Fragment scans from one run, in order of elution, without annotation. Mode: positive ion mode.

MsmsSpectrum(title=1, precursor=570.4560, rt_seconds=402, peak_list=[(568.378, 283), (565.965, 507), (549.510, 671), (538.305, 999), (521.368, 522), (438.238, 179), (365.200, 418), (349.222, 641), (312.005, 462), (311.246, 373), (295.180, 731), (243.146, 656), (240.095, 611), (223.135, 477), (220.932, 492), (214.200, 119), (214.122, 626), (162.057, 597), (160.977, 164), (145.029, 850), (140.964, 775), (129.990, 462)])

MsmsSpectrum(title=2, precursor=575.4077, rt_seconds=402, peak_list=[(575.413, 999), (558.320, 109), (545.806, 153), (524.235, 169), (490.548, 145), (402.982, 173), (391.892, 85), (371.181, 109), (358.325, 117), (329.939, 153), (312.282, 161), (306.955, 173), (304.995, 145), (293.142, 141), (287.131, 238), (283.269, 161), (268.868, 141), (257.912, 149), (256.852, 197), (242.922, 121), (233.018, 149), (184.879, 113)])

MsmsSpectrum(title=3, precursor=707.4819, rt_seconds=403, peak_list=[(707.491, 999), (660.112, 81), (638.467, 159), (489.354, 125), (486.760, 94), (479.001, 104), (476.830, 99), (419.831, 81), (392.854, 127), (377.256, 117), (376.313, 91), (371.153, 86), (361.172, 120), (357.143, 94), (352.887, 91), (345.020, 96), (341.120, 107), (307.098, 127), (256.922, 78), (184.882, 99), (158.960, 104), (132.086, 88)])

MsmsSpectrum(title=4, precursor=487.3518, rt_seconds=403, peak_list=[(487.356, 999), (485.737, 91), (485.171, 63), (484.391, 63), (467.527, 48), (433.911, 48), (421.468, 66), (419.191, 74), (402.171, 51), (383.171, 76), (346.260, 77), (343.997, 56), (300.324, 64), (295.170, 59), (293.070, 63), (287.242, 84), (283.011, 48), (274.155, 49), (222.912, 48), (151.146, 66), (149.030, 66), (139.000, 104)])

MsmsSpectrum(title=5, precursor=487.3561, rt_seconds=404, peak_list=[(487.358, 999), (485.123, 54), (461.312, 57), (459.689, 64), (449.543, 69), (433.240, 57), (407.192, 72), (398.901, 76), (391.313, 86), (339.248, 61), (334.845, 75), (306.151, 75), (305.160, 61), (262.820, 62), (245.130, 84), (236.886, 78), (233.735, 69), (224.061, 62), (216.921, 96), (215.075, 57), (132.079, 67), (128.950, 75)])

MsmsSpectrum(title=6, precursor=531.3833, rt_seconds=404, peak_list=[(531.389, 999), (529.360, 92), (487.313, 76), (376.967, 102), (353.669, 81), (343.274, 94), (334.848, 112), (324.065, 79), (311.298, 127), (304.937, 107), (285.135, 114), (279.250, 114), (247.184, 102), (242.922, 81), (239.171, 107), (210.248, 86), (185.896, 114), (184.141, 150), (161.022, 104), (152.026, 97), (140.065, 125), (105.003, 104)])

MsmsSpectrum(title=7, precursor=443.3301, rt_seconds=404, peak_list=[(443.335, 999), (438.146, 82), (429.466, 20), (398.246, 94), (298.919, 47), (289.968, 78), (273.879, 80), (262.145, 65), (234.872, 76), (203.149, 51), (187.792, 35), (184.890, 69), (157.876, 67), (126.163, 100)])

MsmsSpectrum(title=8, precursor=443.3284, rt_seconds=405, peak_list=[(441.732, 454), (441.469, 454), (441.310, 763), (440.495, 636), (426.284, 744), (400.748, 744), (393.277, 618), (389.929, 708), (365.790, 781), (331.104, 563), (321.130, 490), (320.036, 472), (319.360, 654), (312.304, 599), (306.914, 527), (306.848, 999), (261.132, 708), (245.984, 581), (228.874, 618), (194.165, 490), (184.233, 763), (150.135, 781)])

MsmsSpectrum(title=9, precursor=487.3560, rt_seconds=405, peak_list=[(487.361, 999), (485.575, 148), (485.352, 46), (463.122, 35), (450.383, 60), (449.197, 155), (439.347, 134), (437.197, 204), (431.188, 134), (419.237, 127), (419.188, 84), (316.826, 102), (313.078, 137), (310.383, 106), (305.166, 331), (255.095, 158), (235.000, 123), (229.190, 91), (201.900, 127)])

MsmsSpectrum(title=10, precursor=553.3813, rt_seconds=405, peak_list=[(553.375, 287), (551.873, 189), (551.621, 196), (551.415, 131), (551.320, 503), (550.632, 287), (514.971, 104), (505.337, 215), (463.285, 163), (461.774, 163), (378.169, 183), (371.150, 202), (368.440, 353), (355.040, 137), (344.207, 268), (319.919, 287), (313.167, 999), (294.896, 313), (184.882, 274), (119.085, 255)])

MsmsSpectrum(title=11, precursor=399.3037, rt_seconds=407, peak_list=[(399.306, 999), (357.134, 98), (356.388, 81), (332.093, 112), (295.960, 90), (290.843, 54), (288.864, 32), (284.044, 34), (283.261, 105), (281.146, 137), (262.259, 88), (246.178, 156), (233.197, 98), (214.157, 93), (200.106, 142), (187.141, 100), (185.172, 105), (149.994, 107), (99.081, 130)])

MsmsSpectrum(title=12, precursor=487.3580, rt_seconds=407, peak_list=[(487.364, 999), (485.334, 159), (485.273, 241), (485.176, 223), (482.471, 123), (456.520, 47), (405.321, 29), (398.289, 212), (389.791, 247), (383.155, 400), (357.919, 212), (348.278, 141), (346.189, 112), (313.194, 159), (302.969, 182), (291.981, 200), (274.195, 235), (196.923, 235), (184.890, 253), (170.069, 100), (123.944, 276), (107.963, 147)])

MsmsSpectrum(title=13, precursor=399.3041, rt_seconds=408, peak_list=[(388.049, 406), (358.149, 463), (311.301, 999), (310.309, 550), (291.203, 492), (283.263, 463), (269.730, 72), (217.129, 724), (189.049, 521), (139.077, 507), (135.111, 623), (127.099, 782), (107.967, 637), (99.041, 362)])

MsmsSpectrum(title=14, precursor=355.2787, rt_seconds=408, peak_list=[(355.279, 999), (324.141, 187), (314.005, 182), (286.862, 62), (275.218, 79), (185.045, 193), (131.084, 227)])

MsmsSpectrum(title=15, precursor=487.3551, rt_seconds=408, peak_list=[(487.359, 999), (485.808, 37), (485.361, 48), (485.111, 56), (484.572, 48), (483.761, 9), (446.771, 50), (437.147, 69), (427.229, 41), (399.204, 78), (385.181, 111), (383.156, 54), (365.159, 78), (350.115, 63), (349.229, 59), (263.120, 67), (227.059, 82), (211.104, 84), (172.154, 22), (165.073, 71), (119.905, 71)])

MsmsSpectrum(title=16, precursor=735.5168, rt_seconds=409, peak_list=[(735.518, 999), (733.537, 246), (732.486, 369), (712.776, 253), (621.340, 268), (574.859, 319), (564.050, 232), (540.714, 239), (527.129, 282), (507.286, 355), (485.128, 355), (464.211, 326), (413.191, 268), (391.200, 369), (385.173, 478), (371.154, 290), (335.311, 232), (302.197, 333), (277.143, 369), (197.938, 304), (144.928, 304), (140.959, 232)])

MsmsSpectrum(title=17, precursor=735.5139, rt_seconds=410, peak_list=[(735.522, 999), (733.364, 534), (621.881, 326), (571.914, 215), (567.079, 278), (537.405, 291), (445.119, 222), (385.178, 284), (381.809, 243), (361.085, 215), (353.172, 222), (337.118, 278), (325.138, 298), (311.095, 201), (308.331, 236), (275.955, 229), (265.969, 201), (243.112, 250), (225.039, 278), (168.063, 257), (158.960, 243), (132.991, 243)])

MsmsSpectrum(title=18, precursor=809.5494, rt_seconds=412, peak_list=[(809.560, 999), (579.741, 338), (520.283, 378), (513.324, 315), (469.281, 275), (458.436, 244), (452.875, 260), (447.790, 244), (443.131, 283), (402.152, 362), (391.054, 401), (385.188, 338), (371.162, 346), (358.157, 401), (357.140, 244), (350.845, 252), (309.994, 260), (295.177, 291), (286.960, 330), (264.925, 315), (176.070, 346), (134.021, 283)])

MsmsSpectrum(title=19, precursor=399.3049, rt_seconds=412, peak_list=[(399.309, 999), (389.422, 88), (379.343, 61), (357.151, 52), (351.263, 63), (340.349, 23), (340.180, 92), (338.314, 94), (338.277, 55), (325.181, 122), (317.237, 103), (311.288, 59), (296.296, 65), (283.270, 52), (235.116, 71), (210.084, 31), (181.990, 92), (180.853, 107), (159.113, 73), (130.908, 63)])

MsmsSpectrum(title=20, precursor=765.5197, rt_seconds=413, peak_list=[(676.967, 548), (642.019, 612), (622.670, 660), (553.389, 532), (537.917, 999), (385.172, 612), (382.836, 693), (374.317, 628), (355.292, 757), (353.853, 612), (342.176, 628), (331.833, 612), (326.909, 693), (320.852, 564), (298.283, 564), (287.010, 660), (283.256, 628), (264.922, 596), (261.106, 660), (229.076, 741), (133.985, 628), (108.044, 822)])

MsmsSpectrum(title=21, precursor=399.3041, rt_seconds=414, peak_list=[(399.307, 999), (396.076, 77), (311.288, 92), (282.041, 130), (254.955, 142), (243.164, 136), (208.897, 92), (207.892, 62), (184.893, 104), (109.101, 142), (95.083, 139)])

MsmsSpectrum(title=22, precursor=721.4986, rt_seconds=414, peak_list=[(700.212, 701), (685.438, 736), (625.022, 614), (597.813, 719), (553.389, 631), (472.741, 719), (447.941, 631), (385.187, 947), (374.305, 649), (367.215, 754), (364.752, 596), (357.166, 649), (298.878, 684), (295.033, 701), (294.862, 719), (286.788, 999), (283.273, 719), (274.175, 736), (263.114, 578), (227.954, 719), (226.951, 754), (142.934, 614)])

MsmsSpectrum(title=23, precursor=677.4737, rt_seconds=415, peak_list=[(677.481, 999), (674.503, 53), (632.478, 50), (630.492, 73), (574.115, 70), (528.143, 68), (516.309, 48), (514.195, 62), (481.252, 55), (479.978, 70), (383.187, 83), (375.299, 83), (374.001, 53), (371.162, 60), (356.805, 63), (354.089, 50), (344.141, 60), (289.155, 52), (267.126, 72), (226.951, 50), (184.882, 103), (129.987, 73)])

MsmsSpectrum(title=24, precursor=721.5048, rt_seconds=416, peak_list=[(721.505, 999), (688.934, 415), (688.375, 377), (630.127, 302), (573.967, 424), (572.176, 358), (537.133, 330), (513.824, 377), (496.850, 377), (477.335, 311), (474.759, 368), (449.157, 330), (432.743, 302), (425.442, 302), (409.856, 311), (374.294, 405), (371.147, 368), (242.925, 349), (226.949, 377), (176.028, 368), (158.963, 716), (141.103, 537)])

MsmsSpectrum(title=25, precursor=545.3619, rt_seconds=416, peak_list=[(543.141, 641), (542.339, 773), (444.141, 584), (398.329, 566), (379.215, 603), (375.808, 660), (373.228, 622), (362.763, 566), (346.797, 999), (343.219, 735), (329.245, 698), (319.858, 717), (313.261, 698), (311.256, 547), (301.167, 584), (287.857, 547), (283.266, 942), (264.960, 547), (256.916, 849), (244.958, 849), (185.888, 717), (156.954, 735)])

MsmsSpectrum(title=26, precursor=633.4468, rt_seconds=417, peak_list=[(603.774, 473), (593.131, 381), (573.066, 368), (568.051, 408), (565.587, 526), (554.813, 500), (440.366, 486), (437.251, 999), (428.337, 500), (412.782, 526), (373.158, 394), (371.219, 368), (371.162, 381), (348.337, 460), (334.827, 723), (234.918, 539), (227.960, 644), (226.941, 486), (195.084, 434), (195.059, 408), (136.987, 381), (130.013, 539)])

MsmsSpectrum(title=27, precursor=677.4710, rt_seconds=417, peak_list=[(675.558, 576), (675.504, 474), (674.488, 610), (530.955, 711), (483.026, 440), (482.248, 576), (456.142, 610), (408.310, 728), (392.855, 881), (385.176, 677), (371.169, 491), (367.257, 457), (357.945, 999), (338.325, 644), (337.289, 525), (330.869, 796), (329.169, 677), (323.181, 948), (312.786, 677), (234.067, 762), (227.200, 695), (140.145, 779)])

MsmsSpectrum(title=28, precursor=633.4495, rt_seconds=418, peak_list=[(633.453, 999), (631.606, 75), (582.759, 96), (563.113, 67), (541.333, 73), (484.821, 69), (477.295, 86), (451.105, 75), (437.238, 69), (392.310, 61), (377.264, 98), (323.349, 65), (302.128, 77), (284.889, 71), (283.092, 55), (252.877, 82), (233.958, 102), (226.954, 53), (225.108, 69), (156.957, 61), (129.988, 94), (128.955, 82)])

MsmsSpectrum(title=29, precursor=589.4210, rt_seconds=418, peak_list=[(589.427, 999), (572.713, 65), (525.338, 67), (523.529, 69), (482.160, 72), (445.261, 60), (428.876, 56), (385.187, 76), (379.161, 103), (340.212, 69), (332.823, 56), (309.345, 71), (305.910, 53), (303.218, 60), (301.156, 102), (294.882, 60), (290.884, 82), (190.186, 94), (184.888, 63), (158.973, 51), (158.938, 60), (140.954, 54)])

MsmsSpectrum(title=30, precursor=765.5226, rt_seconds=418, peak_list=[(765.523, 999), (677.416, 276), (662.154, 432), (543.108, 328), (540.074, 358), (539.390, 246), (538.780, 261), (537.423, 298), (533.067, 239), (449.197, 231), (437.305, 239), (428.242, 276), (427.250, 365), (402.080, 425), (343.233, 470), (269.868, 283), (260.910, 455), (252.877, 373), (216.962, 328), (193.101, 261), (174.944, 276), (174.013, 231)])

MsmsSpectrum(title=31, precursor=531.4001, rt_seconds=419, peak_list=[(531.396, 999), (529.791, 434), (529.371, 383), (529.301, 383), (526.963, 272), (512.179, 444), (500.761, 565), (493.059, 343), (469.224, 323), (459.672, 394), (445.341, 414), (374.316, 363), (318.979, 454), (295.094, 363), (245.126, 262), (192.062, 424), (189.073, 545), (177.117, 363), (159.056, 323), (129.985, 383), (107.001, 585), (105.003, 404)])

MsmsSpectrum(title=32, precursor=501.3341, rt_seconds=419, peak_list=[(463.276, 483), (456.677, 483), (456.248, 549), (443.382, 699), (433.207, 682), (419.224, 300), (345.889, 566), (331.209, 383), (327.146, 783), (320.863, 600), (307.221, 982), (300.842, 500), (291.920, 316), (289.985, 549), (285.710, 83), (234.856, 682), (226.121, 500), (186.882, 666), (176.144, 999), (161.025, 583), (107.961, 832)])

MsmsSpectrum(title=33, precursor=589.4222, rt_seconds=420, peak_list=[(589.427, 999), (587.357, 88), (586.253, 110), (565.700, 115), (552.036, 156), (545.374, 88), (539.491, 99), (525.429, 91), (449.500, 110), (394.208, 88), (393.730, 115), (386.759, 102), (371.142, 85), (365.421, 88), (337.088, 91), (333.277, 93), (320.880, 121), (284.879, 91), (282.282, 115), (192.941, 99), (184.890, 96), (111.047, 135)])

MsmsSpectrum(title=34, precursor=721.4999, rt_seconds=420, peak_list=[(721.509, 999), (645.431, 117), (579.525, 111), (569.184, 133), (537.372, 130), (501.122, 133), (473.311, 108), (396.409, 114), (381.318, 108), (381.178, 122), (380.250, 122), (373.219, 111), (351.218, 111), (312.838, 111), (308.289, 111), (284.819, 136), (260.890, 144), (226.958, 275), (209.070, 139), (195.053, 139), (158.960, 144), (104.859, 108)])

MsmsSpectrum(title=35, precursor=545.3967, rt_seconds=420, peak_list=[(543.400, 372), (535.380, 442), (525.748, 325), (517.380, 628), (485.149, 674), (474.130, 488), (433.948, 743), (364.725, 465), (350.181, 906), (349.188, 976), (347.828, 511), (330.926, 628), (327.798, 697), (264.928, 674), (258.997, 535), (252.317, 232), (217.945, 557), (206.102, 883), (184.885, 604), (124.901, 535), (104.997, 999), (95.088, 209)])

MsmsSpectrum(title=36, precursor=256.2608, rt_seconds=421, peak_list=[(256.260, 728), (200.199, 510), (196.926, 343), (192.874, 239), (170.087, 291), (156.073, 489), (143.905, 52), (131.125, 135), (116.104, 458), (102.090, 999), (97.992, 406)])

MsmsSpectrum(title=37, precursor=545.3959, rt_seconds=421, peak_list=[(542.965, 194), (540.935, 298), (534.898, 417), (515.350, 209), (503.299, 537), (483.284, 507), (465.692, 656), (442.904, 283), (440.224, 358), (396.746, 999), (358.933, 551), (356.125, 775), (354.658, 551), (349.199, 343), (342.224, 313), (276.156, 805), (269.189, 268), (213.031, 537), (212.160, 716), (184.904, 566), (168.962, 820), (140.143, 522)])

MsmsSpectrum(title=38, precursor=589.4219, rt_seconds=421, peak_list=[(587.526, 561), (573.000, 841), (571.371, 561), (556.343, 754), (555.362, 561), (554.893, 841), (520.732, 403), (504.336, 719), (454.176, 876), (429.289, 543), (415.171, 438), (412.370, 999), (403.966, 438), (373.205, 841), (340.198, 789), (337.103, 561), (315.074, 719), (283.112, 701), (274.271, 631), (250.176, 649), (186.898, 894), (184.890, 526)])

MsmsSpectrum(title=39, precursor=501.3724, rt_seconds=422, peak_list=[(501.378, 999), (499.520, 55), (499.360, 55), (499.173, 67), (463.272, 67), (462.168, 42), (458.342, 91), (439.865, 42), (437.210, 95), (379.169, 51), (367.181, 81), (350.897, 67), (322.248, 81), (315.318, 55), (277.216, 89), (252.878, 69), (249.113, 77), (239.051, 53), (232.915, 77), (232.757, 79), (190.035, 69), (156.972, 77)])

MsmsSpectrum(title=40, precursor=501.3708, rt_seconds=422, peak_list=[(501.376, 999), (494.276, 49), (470.895, 54), (456.695, 52), (445.328, 76), (341.944, 70), (340.686, 63), (308.090, 67), (305.159, 75), (295.187, 70), (285.814, 67), (282.928, 87), (273.253, 49), (268.122, 79), (261.792, 49), (261.106, 75), (246.081, 52), (222.161, 82), (188.149, 68), (182.006, 81), (160.069, 119), (158.958, 68)])

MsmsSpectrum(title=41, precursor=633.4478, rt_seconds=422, peak_list=[(633.453, 999), (630.422, 72), (590.265, 66), (587.459, 58), (563.265, 66), (556.117, 61), (451.736, 65), (440.963, 72), (439.305, 82), (429.759, 66), (382.455, 63), (354.280, 74), (320.147, 66), (301.143, 87), (289.148, 63), (287.054, 55), (280.000, 57), (264.009, 52), (188.078, 61), (184.890, 50), (182.890, 68), (129.988, 72)])

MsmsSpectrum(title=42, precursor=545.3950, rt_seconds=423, peak_list=[(543.401, 370), (541.765, 321), (500.308, 493), (498.364, 542), (495.915, 333), (487.375, 345), (468.169, 148), (463.174, 740), (420.016, 345), (400.119, 308), (386.196, 357), (363.294, 370), (352.114, 518), (329.245, 518), (317.152, 740), (310.278, 271), (185.901, 999)])

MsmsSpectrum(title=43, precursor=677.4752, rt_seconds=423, peak_list=[(677.477, 999), (675.869, 200), (675.465, 215), (658.273, 254), (635.565, 215), (591.131, 246), (589.448, 246), (576.139, 184), (465.743, 261), (446.737, 184), (441.214, 277), (435.235, 277), (372.163, 238), (355.930, 207), (345.279, 184), (345.235, 200), (247.986, 238), (236.978, 254), (220.911, 261), (184.885, 353), (182.137, 392), (133.982, 330)])

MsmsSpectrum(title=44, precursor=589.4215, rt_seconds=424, peak_list=[(587.690, 336), (587.376, 402), (586.706, 402), (555.352, 495), (547.384, 318), (531.395, 346), (488.320, 374), (473.974, 486), (460.667, 308), (447.279, 327), (427.690, 439), (385.182, 411), (385.043, 318), (371.250, 402), (325.895, 355), (293.169, 355), (264.746, 411), (214.107, 318), (184.894, 999), (162.945, 383), (123.119, 532), (107.965, 327)])

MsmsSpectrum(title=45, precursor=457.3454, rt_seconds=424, peak_list=[(457.350, 999), (455.351, 105), (453.005, 55), (433.820, 142), (417.222, 43), (393.217, 136), (390.208, 68), (376.990, 80), (298.059, 126), (296.206, 96), (270.287, 92), (261.119, 111), (235.287, 120), (164.810, 59), (160.081, 96), (157.086, 108), (127.151, 62), (105.059, 160)])

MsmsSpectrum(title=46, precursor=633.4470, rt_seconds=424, peak_list=[(633.450, 999), (631.661, 191), (631.001, 140), (596.791, 196), (547.212, 90), (545.395, 219), (527.852, 28), (520.645, 180), (458.261, 208), (447.848, 185), (427.204, 157), (402.778, 168), (353.257, 225), (319.125, 146), (254.120, 191), (230.929, 118), (226.955, 236), (207.169, 258), (191.911, 157), (158.970, 314), (122.057, 180)])

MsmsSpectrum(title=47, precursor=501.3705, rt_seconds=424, peak_list=[(501.371, 999), (499.355, 185), (499.315, 208), (463.409, 130), (455.292, 194), (447.338, 208), (445.102, 65), (424.986, 139), (404.938, 236), (397.169, 157), (361.236, 143), (335.136, 171), (309.843, 162), (305.155, 143), (277.809, 153), (267.161, 217), (249.810, 125), (195.070, 65), (178.963, 217), (172.957, 176), (168.001, 194), (153.118, 106)])

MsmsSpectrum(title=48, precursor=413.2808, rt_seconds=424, peak_list=[(410.867, 283), (410.077, 268), (391.250, 268), (371.185, 805), (367.856, 999), (347.275, 552), (327.078, 149), (318.873, 716), (192.891, 656), (187.097, 820), (149.020, 566), (124.090, 760), (109.108, 522)])

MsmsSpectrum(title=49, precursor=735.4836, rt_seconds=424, peak_list=[(735.491, 999), (679.464, 393), (573.242, 283), (562.358, 322), (480.885, 330), (451.300, 275), (444.762, 330), (428.258, 268), (419.281, 385), (399.287, 275), (389.241, 322), (382.863, 315), (364.999, 346), (362.956, 362), (321.166, 362), (320.054, 260), (267.877, 472), (233.079, 315), (221.980, 283), (175.099, 370), (175.036, 315), (155.953, 268)])

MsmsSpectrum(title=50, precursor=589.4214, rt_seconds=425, peak_list=[(589.428, 999), (587.417, 109), (586.663, 84), (556.333, 92), (553.117, 64), (542.468, 84), (537.727, 86), (505.230, 105), (498.599, 65), (447.254, 82), (435.085, 82), (412.171, 65), (385.821, 103), (329.155, 69), (315.187, 73), (310.316, 64), (301.937, 103), (298.269, 71), (283.283, 75), (176.921, 75), (132.088, 112), (128.953, 82)])

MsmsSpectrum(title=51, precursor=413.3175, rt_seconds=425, peak_list=[(413.321, 999), (411.166, 137), (372.167, 309), (371.158, 155), (335.690, 196), (327.687, 250), (280.339, 89), (280.269, 172), (273.753, 309), (250.153, 196), (208.173, 178), (185.953, 190), (140.966, 202), (132.008, 214), (119.080, 291), (107.971, 226)])

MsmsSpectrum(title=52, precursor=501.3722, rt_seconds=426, peak_list=[(501.377, 999), (499.346, 141), (498.333, 132), (463.186, 176), (458.163, 167), (425.179, 101), (411.364, 145), (396.857, 97), (383.214, 202), (378.204, 158), (312.191, 238), (296.196, 119), (273.138, 233), (266.940, 189), (252.877, 141), (226.879, 106), (184.889, 185), (183.178, 106), (183.052, 202), (178.091, 229), (158.960, 106), (146.095, 163)])

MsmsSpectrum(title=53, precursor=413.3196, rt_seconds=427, peak_list=[(413.324, 999), (396.429, 178), (372.885, 67), (371.162, 245), (349.188, 153), (338.401, 165), (320.143, 165), (313.208, 190), (284.812, 202), (260.120, 184), (257.025, 172), (159.043, 31), (158.193, 141), (156.132, 233), (140.114, 331), (140.063, 300), (128.907, 172), (107.969, 251)])

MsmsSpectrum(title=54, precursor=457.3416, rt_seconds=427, peak_list=[(455.347, 446), (416.876, 532), (413.191, 723), (381.447, 617), (372.244, 617), (294.041, 106), (293.786, 829), (248.115, 191), (246.840, 510), (245.859, 404), (222.906, 574), (217.197, 978), (215.061, 638), (189.164, 850), (140.150, 999), (135.083, 702)])

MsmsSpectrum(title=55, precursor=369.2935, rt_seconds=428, peak_list=[(369.291, 999), (353.404, 609), (339.156, 400), (326.175, 371), (307.263, 171), (301.143, 390), (283.266, 304), (283.038, 352), (271.093, 342), (268.265, 333), (212.033, 361), (181.094, 457), (175.112, 371), (175.070, 190), (175.015, 361), (127.090, 390)])

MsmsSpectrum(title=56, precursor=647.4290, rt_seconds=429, peak_list=[(647.428, 999), (645.504, 281), (619.877, 272), (603.417, 264), (559.351, 248), (512.548, 429), (506.318, 339), (478.296, 272), (397.781, 289), (385.786, 272), (380.876, 347), (378.297, 289), (373.158, 264), (371.177, 264), (346.797, 297), (280.129, 264), (278.845, 305), (263.136, 355), (249.905, 272), (242.928, 248), (155.983, 405), (97.104, 322)])

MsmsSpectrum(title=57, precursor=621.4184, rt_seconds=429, peak_list=[(610.886, 699), (563.378, 779), (499.302, 579), (483.350, 839), (449.176, 819), (413.235, 719), (405.187, 779), (371.162, 819), (370.288, 879), (334.084, 759), (291.818, 659), (289.152, 639), (289.111, 679), (275.158, 759), (273.108, 999), (264.934, 719), (222.930, 599), (216.918, 699), (184.885, 879), (150.983, 699), (135.118, 659), (99.043, 839)])

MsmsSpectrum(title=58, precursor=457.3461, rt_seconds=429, peak_list=[(457.351, 999), (443.328, 55), (440.441, 43), (431.275, 59), (410.702, 60), (408.049, 73), (398.262, 44), (396.770, 42), (387.833, 47), (381.160, 51), (379.991, 54), (353.037, 66), (313.138, 45), (310.148, 44), (303.208, 59), (258.098, 42), (186.890, 62), (184.889, 47), (163.871, 49), (154.115, 51), (122.925, 60), (118.926, 54)])

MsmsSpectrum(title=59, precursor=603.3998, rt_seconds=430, peak_list=[(603.409, 999), (601.488, 267), (600.458, 301), (595.742, 370), (580.375, 456), (570.354, 310), (563.109, 267), (561.349, 258), (559.412, 276), (558.396, 336), (537.391, 276), (499.155, 276), (463.208, 439), (462.129, 276), (447.297, 293), (396.980, 508), (381.992, 319), (301.036, 310), (267.087, 250), (196.080, 327), (158.965, 500), (131.084, 336)])

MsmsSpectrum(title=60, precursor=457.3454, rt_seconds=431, peak_list=[(455.271, 815), (432.317, 713), (417.832, 652), (413.025, 550), (412.940, 713), (386.134, 672), (375.195, 672), (348.820, 836), (341.856, 612), (332.028, 876), (315.149, 897), (313.284, 713), (299.164, 510), (283.263, 612), (269.320, 795), (264.177, 897), (259.100, 571), (237.003, 774), (234.747, 836), (226.954, 632), (174.153, 448), (128.957, 999)])

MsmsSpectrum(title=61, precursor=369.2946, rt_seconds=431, peak_list=[(369.298, 999), (324.332, 316), (311.281, 208), (291.230, 283), (255.801, 208), (173.075, 258), (137.059, 283), (105.069, 366)])

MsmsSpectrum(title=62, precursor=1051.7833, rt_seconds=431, peak_list=[(928.062, 76), (826.360, 89), (815.071, 87), (759.448, 93), (748.125, 82), (650.250, 82), (539.398, 84), (538.531, 80), (538.400, 409), (537.396, 999), (501.087, 86), (465.237, 87), (435.169, 104), (386.784, 74), (319.087, 69), (311.127, 82), (288.151, 82), (280.913, 80), (184.888, 71), (158.968, 76), (142.939, 73), (129.988, 69)])

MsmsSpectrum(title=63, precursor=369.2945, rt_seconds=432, peak_list=[(369.297, 999), (367.322, 208), (339.190, 198), (321.145, 203), (312.329, 146), (283.266, 239), (269.851, 26), (257.095, 135), (227.131, 172), (215.178, 401), (210.979, 224)])

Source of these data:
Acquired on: maXis
Run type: standard
Material: natural product library compound MLS001140855
Method: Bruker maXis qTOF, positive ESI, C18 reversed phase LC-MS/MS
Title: NIH Natural Products Library
